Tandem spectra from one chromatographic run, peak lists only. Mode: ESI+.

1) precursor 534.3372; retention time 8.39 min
534.336 999
144.077 67
166.089 59
133.084 57
333.188 53
377.213 47
531.330 46
531.834 46
227.176 38
289.160 32
177.110 31
531.381 28
188.107 23
532.341 23

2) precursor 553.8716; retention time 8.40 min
551.356 999
552.360 343
465.245 37
133.084 30
144.076 26
199.096 25
177.112 24
377.217 24
166.089 21
333.191 21

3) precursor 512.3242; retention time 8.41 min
512.323 999
133.087 74
333.187 58
144.076 51
177.112 41
377.213 38
509.322 35
509.813 34
510.326 28
289.161 25
199.095 24
481.255 22
287.143 22
205.001 20
399.274 20
221.138 19

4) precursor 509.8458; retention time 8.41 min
507.329 999
508.331 356
133.087 120
144.076 108
333.187 83
177.111 72
421.218 65
377.218 51
289.161 44
389.219 40
419.224 30
422.220 28
171.059 28
487.802 23
111.042 22
188.102 22
347.176 22
429.282 22
385.265 21
102.066 21
166.087 21
334.187 21

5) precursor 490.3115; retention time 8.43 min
490.311 999
333.188 68
133.086 63
487.804 51
377.214 50
487.301 48
144.075 47
177.113 42
221.138 32
487.354 28
488.362 25
488.301 24
437.240 21
290.163 20
289.164 20
400.276 20
419.219 19
455.320 18
385.275 18
399.273 18
334.186 16
465.796 16

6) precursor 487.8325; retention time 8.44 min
333.186 999
133.088 911
177.112 818
289.160 774
144.077 764
399.273 528
377.210 488
221.135 434
419.223 421
166.089 397
247.205 381
463.253 374
334.194 356
465.276 349
435.226 328
290.172 318
291.231 314
479.258 309
199.100 269

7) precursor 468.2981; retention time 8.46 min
468.297 999
333.192 119
133.085 108
377.215 95
465.300 94
144.077 89
437.234 83
465.792 78
166.088 65
385.173 63
177.111 49
385.249 44
334.176 43
289.163 37

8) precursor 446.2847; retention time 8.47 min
446.283 999
333.184 74
133.086 62
144.076 54
377.210 54
443.776 53
289.158 46
375.201 43
177.110 41
443.336 37
419.230 34
189.042 33
444.276 31

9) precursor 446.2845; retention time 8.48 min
446.285 999
444.275 63
333.192 61
177.112 51
444.341 44
133.083 42
443.779 34

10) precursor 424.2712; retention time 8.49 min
424.270 999
133.083 175
385.177 130
324.323 129
310.311 106
377.217 90
421.767 85
399.275 85
144.076 81

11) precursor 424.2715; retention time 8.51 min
324.325 999
424.270 246
421.765 68

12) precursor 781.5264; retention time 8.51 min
781.526 999
134.090 11

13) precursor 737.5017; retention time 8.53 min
737.501 999
133.084 6

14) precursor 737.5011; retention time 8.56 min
737.500 999
737.986 30

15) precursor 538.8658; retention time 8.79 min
133.087 999
177.109 831
144.075 738
377.220 602
188.104 452
340.319 334
117.087 326
289.163 314
166.089 309
333.186 299

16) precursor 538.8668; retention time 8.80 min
133.085 999
177.112 706
199.092 467
340.325 397
333.191 385
166.087 342
377.220 324

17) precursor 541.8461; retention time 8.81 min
541.846 999
133.086 103
377.217 102
177.112 93
359.212 79
333.184 76
283.263 73

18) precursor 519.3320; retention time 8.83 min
519.332 999
517.369 641
177.113 102
333.192 87
133.087 85
162.989 83
377.215 58
359.212 55
375.215 41
180.999 40
360.219 38
265.159 36

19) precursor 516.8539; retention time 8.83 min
144.077 999
177.112 977
133.086 643
289.162 509
221.141 484
166.088 442
124.084 353
333.188 311
377.225 308

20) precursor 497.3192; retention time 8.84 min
497.321 999
144.075 168
133.084 116
377.213 89
177.115 57
243.118 55
188.098 51
494.820 45
289.159 44
166.089 43

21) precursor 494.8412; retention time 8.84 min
377.213 999
133.086 952
155.098 918
177.112 875
166.090 802
333.189 780
427.207 763
144.076 686
481.261 635
221.139 454

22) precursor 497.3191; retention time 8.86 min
497.319 999
333.185 139
133.086 125
494.316 96
177.114 82
377.220 77
495.316 77
144.075 75
188.107 63
494.809 59

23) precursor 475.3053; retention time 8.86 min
475.307 999
473.346 699
377.211 77
133.087 76
177.111 75
375.211 57
144.076 56
333.188 50
463.244 49
472.801 49
437.238 49

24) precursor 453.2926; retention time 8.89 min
453.292 999
289.161 172
450.781 113
144.077 106
338.347 106
451.285 106
133.085 103

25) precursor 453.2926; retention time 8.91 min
453.293 999
354.335 141
289.153 131
377.217 125

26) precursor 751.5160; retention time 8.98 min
751.516 999
161.120 25
149.070 24

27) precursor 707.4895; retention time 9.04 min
707.491 999
707.981 39

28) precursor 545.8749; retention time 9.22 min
133.084 999
177.112 580
333.192 490
144.078 476
210.117 452
102.070 425
188.102 372
166.091 339
419.219 333

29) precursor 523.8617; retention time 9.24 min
177.111 999
144.076 581
133.087 544
333.190 490
377.211 441
421.238 282
221.137 280
166.089 228
102.067 207
463.244 185

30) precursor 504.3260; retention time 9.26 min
504.325 999
177.113 105
133.086 80
377.215 64
166.088 57
333.185 52
501.336 47
144.076 44
501.374 38
199.092 30
221.138 25
502.369 25
421.241 24
501.823 23

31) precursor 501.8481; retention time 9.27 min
177.111 999
133.085 741
333.190 554
377.216 510
166.089 494
144.079 462
289.161 324
217.107 274
481.262 269
334.191 244
221.136 230
419.221 225
457.310 211
421.236 181

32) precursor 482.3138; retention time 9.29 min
482.313 999
177.111 56
133.089 54
333.186 53
144.078 40
377.212 37
413.281 34
479.302 33
479.803 30
334.184 30
188.104 29
266.169 26
331.180 23

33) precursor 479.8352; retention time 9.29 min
133.085 999
144.077 540
177.112 528
333.190 387
377.215 381
289.157 310
221.141 278
421.245 203
334.185 197
166.090 194
427.305 169
102.069 165
419.229 157

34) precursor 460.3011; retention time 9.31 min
460.302 999
133.084 136
457.293 123
377.214 100
333.192 97
166.090 74
458.303 65
421.246 64

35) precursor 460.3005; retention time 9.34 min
460.302 999
133.085 148
458.302 96
333.189 91

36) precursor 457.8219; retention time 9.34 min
333.188 999
289.163 932
144.075 883
133.084 779
338.340 761
437.236 682
221.141 646

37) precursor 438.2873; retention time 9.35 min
438.287 999
435.275 165

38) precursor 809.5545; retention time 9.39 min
809.557 999
810.029 69

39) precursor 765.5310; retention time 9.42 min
765.532 999
765.994 26

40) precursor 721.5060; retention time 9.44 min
721.507 999

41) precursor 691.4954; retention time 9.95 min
691.496 999

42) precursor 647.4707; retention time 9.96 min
647.469 999
133.089 42

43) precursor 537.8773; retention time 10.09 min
133.084 999
177.112 439
377.214 433
144.075 335
283.263 284
166.087 242
102.065 238
188.096 231
421.238 199

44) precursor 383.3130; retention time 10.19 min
383.313 999
214.252 116
368.388 42
215.255 39
212.242 24

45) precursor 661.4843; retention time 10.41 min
661.485 999
659.760 17

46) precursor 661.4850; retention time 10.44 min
661.485 999
189.148 12

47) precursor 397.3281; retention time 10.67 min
397.329 999
382.401 69

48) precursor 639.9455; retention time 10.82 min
144.076 999
177.114 724
333.185 603
377.210 537
289.162 518
421.244 478
133.085 472
349.193 357

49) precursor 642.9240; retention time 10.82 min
642.922 999
133.087 102
144.076 93

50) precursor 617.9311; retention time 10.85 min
133.087 999
188.099 702
166.090 628
615.443 523
177.110 466
333.186 412
377.215 395
421.239 395
144.078 368

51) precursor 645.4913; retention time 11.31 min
645.491 999
643.475 14

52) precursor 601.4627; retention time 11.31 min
601.465 999

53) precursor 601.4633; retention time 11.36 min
601.463 999

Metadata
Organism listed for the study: Homo sapiens
MS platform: maXis
Run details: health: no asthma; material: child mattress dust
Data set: Mattress Dust
Tags: asthma
